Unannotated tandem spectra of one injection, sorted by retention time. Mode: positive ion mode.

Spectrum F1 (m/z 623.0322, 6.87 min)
peaks <- data.frame(peak_mz = c(125.966, 274.923, 289.930, 290.914, 291.927, 331.945, 353.945, 393.963, 413.971, 415.965, 455.983, 457.978, 475.989, 477.985, 540.003, 541.009, 558.017, 623.031),
  y = c(4, 4, 5, 4, 4, 11, 4, 22, 11, 10, 15, 5, 18, 30, 71, 8, 34, 100))

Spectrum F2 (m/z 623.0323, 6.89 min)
peaks <- data.frame(peak_mz = c(331.945, 351.949, 353.942, 373.960, 393.962, 395.956, 413.971, 415.966, 455.981, 457.979, 475.991, 477.989, 478.980, 540.005, 541.004, 558.013, 623.032),
  y = c(9, 10, 7, 6, 23, 4, 14, 12, 19, 6, 19, 34, 4, 98, 13, 25, 100))

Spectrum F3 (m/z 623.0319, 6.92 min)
peaks <- data.frame(peak_mz = c(125.966, 289.928, 291.924, 331.944, 351.952, 353.945, 393.965, 395.962, 413.971, 415.967, 455.983, 457.981, 475.989, 477.983, 540.005, 541.008, 558.016, 623.032),
  y = c(5, 6, 4, 10, 9, 5, 21, 6, 10, 13, 14, 7, 15, 38, 91, 11, 35, 100))

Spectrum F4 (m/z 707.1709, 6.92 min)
peaks <- data.frame(peak_mz = c(149.025, 223.047, 224.051, 225.044, 284.998, 297.071, 299.050, 301.051, 355.061, 356.059, 357.061, 358.055, 359.018, 360.024, 373.093, 430.083, 431.082, 707.171),
  y = c(2, 3, 3, 2, 3, 2, 5, 3, 4, 6, 8, 2, 2, 3, 3, 2, 2, 100))

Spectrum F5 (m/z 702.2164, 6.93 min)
peaks <- data.frame(peak_mz = c(223.047, 224.047, 225.028, 281.038, 284.996, 297.072, 299.051, 300.051, 341.011, 355.061, 356.062, 357.058, 359.018, 360.022, 361.014, 371.092, 429.084, 445.121),
  y = c(30, 13, 19, 19, 20, 10, 39, 15, 16, 100, 29, 14, 34, 10, 10, 26, 23, 10))

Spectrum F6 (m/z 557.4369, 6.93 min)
peaks <- data.frame(peak_mz = c(147.895, 164.989, 184.958, 283.117, 283.259, 355.061, 414.034, 555.318, 555.413, 557.438),
  y = c(3, 4, 5, 4, 5, 5, 3, 6, 4, 100))

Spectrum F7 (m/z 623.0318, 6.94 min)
peaks <- data.frame(peak_mz = c(269.924, 289.931, 291.927, 311.937, 331.942, 351.950, 393.966, 413.973, 415.964, 455.983, 457.975, 475.990, 477.986, 478.983, 540.003, 541.006, 558.013, 623.031),
  y = c(5, 5, 5, 4, 5, 9, 22, 11, 15, 16, 9, 19, 28, 4, 91, 9, 34, 100))

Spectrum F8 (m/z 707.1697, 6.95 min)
peaks <- data.frame(peak_mz = c(80.916, 164.906, 223.046, 299.050, 357.062, 365.098, 495.261, 705.501, 707.168),
  y = c(5, 4, 7, 6, 10, 9, 5, 8, 100))

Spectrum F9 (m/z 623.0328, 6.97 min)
peaks <- data.frame(peak_mz = c(269.927, 291.926, 329.945, 331.943, 351.949, 353.947, 393.963, 413.969, 415.968, 455.982, 457.977, 475.989, 477.987, 540.004, 541.008, 558.016, 559.015, 623.032),
  y = c(5, 4, 4, 9, 8, 7, 20, 16, 16, 17, 8, 22, 32, 99, 10, 30, 4, 100))

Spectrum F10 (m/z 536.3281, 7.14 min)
peaks <- data.frame(peak_mz = c(253.027, 281.284, 282.269, 283.267, 299.294, 309.094, 310.097, 327.102, 365.096, 365.160, 366.100, 366.163, 367.166, 383.172, 421.224, 422.230, 499.269, 500.278),
  y = c(54, 6, 34, 7, 8, 59, 13, 6, 20, 100, 7, 23, 5, 5, 20, 8, 57, 9))

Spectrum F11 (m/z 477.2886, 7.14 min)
peaks <- data.frame(peak_mz = c(91.024, 105.043, 132.078, 147.094, 164.993, 176.992, 184.875, 184.959, 189.150, 253.028, 254.030, 271.043, 309.094, 310.098, 327.101, 363.163, 365.159, 366.159),
  y = c(12, 4, 6, 7, 6, 5, 4, 6, 6, 100, 11, 11, 91, 11, 8, 6, 52, 4))

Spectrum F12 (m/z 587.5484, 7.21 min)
peaks <- data.frame(peak_mz = c(168.878, 176.045, 184.869, 184.960, 218.056, 251.076, 365.097, 419.162, 516.234, 527.153, 585.286, 585.430, 587.548),
  y = c(2, 2, 2, 2, 2, 2, 3, 2, 2, 2, 2, 4, 100))

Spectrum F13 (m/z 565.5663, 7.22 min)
peaks <- data.frame(peak_mz = c(137.073, 242.918, 281.283, 282.267, 283.270, 299.294, 300.296, 309.314, 310.300, 311.300, 327.327, 328.329, 365.109, 437.179, 547.564, 562.409, 563.360, 565.569),
  y = c(3, 4, 17, 86, 32, 18, 7, 19, 100, 29, 25, 5, 5, 3, 3, 4, 9, 11))

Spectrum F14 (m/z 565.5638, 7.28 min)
peaks <- data.frame(peak_mz = c(281.281, 282.267, 283.270, 284.272, 299.294, 300.296, 309.317, 310.298, 311.302, 327.325, 328.329, 365.099, 562.412, 563.376, 565.563),
  y = c(20, 100, 22, 2, 27, 5, 15, 87, 18, 22, 7, 3, 2, 4, 6))

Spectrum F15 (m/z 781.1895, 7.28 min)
peaks <- data.frame(peak_mz = c(223.047, 281.037, 284.996, 286.000, 299.050, 300.056, 301.048, 355.061, 356.062, 357.059, 358.061, 359.018, 361.015, 371.090, 373.089, 430.090, 779.524, 781.191),
  y = c(6, 3, 3, 2, 5, 2, 3, 8, 7, 9, 3, 2, 3, 3, 3, 3, 3, 100))

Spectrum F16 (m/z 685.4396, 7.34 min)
peaks <- data.frame(peak_mz = c(135.092, 181.062, 192.992, 211.082, 281.282, 282.267, 299.294, 300.298, 309.311, 310.302, 327.323, 365.096, 565.561, 622.026, 683.433, 683.521, 683.629, 685.439),
  y = c(4, 4, 4, 4, 10, 16, 12, 5, 6, 20, 6, 7, 10, 8, 49, 5, 4, 100))

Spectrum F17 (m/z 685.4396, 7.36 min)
peaks <- data.frame(peak_mz = c(176.049, 251.109, 281.278, 282.265, 309.313, 310.299, 325.104, 327.323, 365.092, 565.564, 566.571, 683.434, 683.551, 685.435),
  y = c(4, 4, 5, 8, 3, 22, 4, 8, 8, 9, 5, 37, 4, 100))

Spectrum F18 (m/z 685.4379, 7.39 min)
peaks <- data.frame(peak_mz = c(209.063, 210.067, 281.117, 281.280, 282.266, 299.290, 310.299, 327.327, 365.097, 545.791, 565.568, 566.568, 682.631, 683.431, 685.435),
  y = c(3, 2, 2, 3, 13, 8, 10, 6, 5, 3, 7, 5, 2, 35, 100))

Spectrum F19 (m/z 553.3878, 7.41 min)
peaks <- data.frame(peak_mz = c(184.869, 184.961, 190.024, 191.988, 219.005, 263.180, 312.166, 313.171, 314.174, 315.174, 317.189, 550.626, 551.268, 551.352, 551.633, 553.389),
  y = c(2, 2, 2, 2, 2, 4, 2, 100, 21, 3, 2, 23, 3, 38, 12, 39))

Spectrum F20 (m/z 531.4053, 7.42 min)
peaks <- data.frame(peak_mz = c(71.054, 85.071, 104.974, 145.051, 176.044, 192.996, 273.175, 292.191, 345.197, 365.097, 366.097, 529.402, 529.454),
  y = c(7, 6, 100, 7, 6, 5, 6, 5, 8, 88, 13, 11, 14))

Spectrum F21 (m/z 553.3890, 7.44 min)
peaks <- data.frame(peak_mz = c(80.918, 118.062, 123.016, 132.077, 146.893, 180.044, 184.961, 313.170, 314.175, 365.097, 550.515, 550.625, 551.353, 551.635, 553.388),
  y = c(5, 7, 9, 5, 5, 5, 6, 100, 18, 6, 5, 59, 89, 20, 29))

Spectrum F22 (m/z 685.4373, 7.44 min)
peaks <- data.frame(peak_mz = c(186.064, 282.265, 295.146, 310.303, 365.096, 527.152, 565.558, 566.568, 683.346, 683.431, 685.434),
  y = c(2, 5, 4, 5, 7, 2, 2, 2, 2, 26, 100))

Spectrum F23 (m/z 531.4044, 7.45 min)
peaks <- data.frame(peak_mz = c(104.975, 119.060, 345.196, 365.097, 366.100, 528.159, 529.411),
  y = c(5, 5, 8, 100, 13, 9, 12))

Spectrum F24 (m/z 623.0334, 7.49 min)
peaks <- data.frame(peak_mz = c(125.967, 291.926, 331.945, 351.948, 353.948, 393.961, 395.958, 413.971, 415.965, 455.979, 475.989, 477.987, 478.982, 540.003, 541.007, 558.013, 559.025, 623.031),
  y = c(5, 5, 9, 6, 4, 17, 6, 7, 11, 11, 16, 24, 4, 84, 12, 31, 6, 100))

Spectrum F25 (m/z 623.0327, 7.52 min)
peaks <- data.frame(peak_mz = c(290.918, 291.930, 331.945, 333.942, 351.951, 373.957, 393.963, 413.968, 415.965, 455.985, 457.981, 475.988, 477.986, 540.003, 541.003, 558.015, 621.411, 623.030),
  y = c(9, 6, 13, 6, 9, 5, 23, 14, 9, 14, 7, 20, 31, 83, 13, 28, 5, 100))

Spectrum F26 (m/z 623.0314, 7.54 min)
peaks <- data.frame(peak_mz = c(287.937, 289.929, 331.946, 351.949, 353.946, 365.095, 373.960, 393.965, 413.968, 415.968, 455.983, 457.976, 475.990, 477.983, 540.004, 541.010, 558.016, 623.032),
  y = c(6, 7, 8, 10, 6, 6, 6, 20, 15, 17, 17, 7, 21, 37, 84, 8, 32, 100))

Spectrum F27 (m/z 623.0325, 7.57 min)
peaks <- data.frame(peak_mz = c(311.941, 331.947, 353.945, 371.959, 393.963, 413.970, 415.966, 455.983, 457.980, 475.991, 477.986, 478.978, 540.004, 541.002, 558.016, 559.019, 620.437, 623.033),
  y = c(5, 10, 5, 5, 24, 9, 16, 17, 5, 24, 30, 5, 100, 9, 27, 4, 6, 76))

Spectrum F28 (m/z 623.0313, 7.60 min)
peaks <- data.frame(peak_mz = c(247.917, 248.969, 269.921, 289.928, 331.943, 333.937, 351.956, 393.967, 413.971, 415.969, 455.983, 457.978, 475.990, 477.984, 540.004, 541.003, 558.018, 623.030),
  y = c(5, 5, 6, 7, 15, 5, 5, 21, 14, 10, 19, 6, 17, 38, 89, 6, 29, 100))

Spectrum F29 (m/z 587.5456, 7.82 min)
peaks <- data.frame(peak_mz = c(132.962, 184.874, 252.956, 343.023, 365.096, 527.163, 583.777, 585.461, 587.546),
  y = c(4, 5, 4, 4, 10, 7, 3, 3, 100))

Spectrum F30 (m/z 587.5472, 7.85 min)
peaks <- data.frame(peak_mz = c(80.914, 105.043, 175.011, 176.047, 184.963, 192.988, 193.067, 265.093, 365.099, 527.158, 587.546),
  y = c(4, 3, 3, 5, 3, 3, 3, 3, 7, 7, 100))

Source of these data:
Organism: Amycolatopsis sp. AA4
Instrument: impact HD
Genome: CP024894
Strain: AA4
Medium: ISP2 agar
Extract: 50% methanol in water
Time: 4 days
Method: C18 reversed phase, positive ESI, Q-TOF (impact HD)
Dataset: Amycolatopsis sp AA4 - small dataset
Accession: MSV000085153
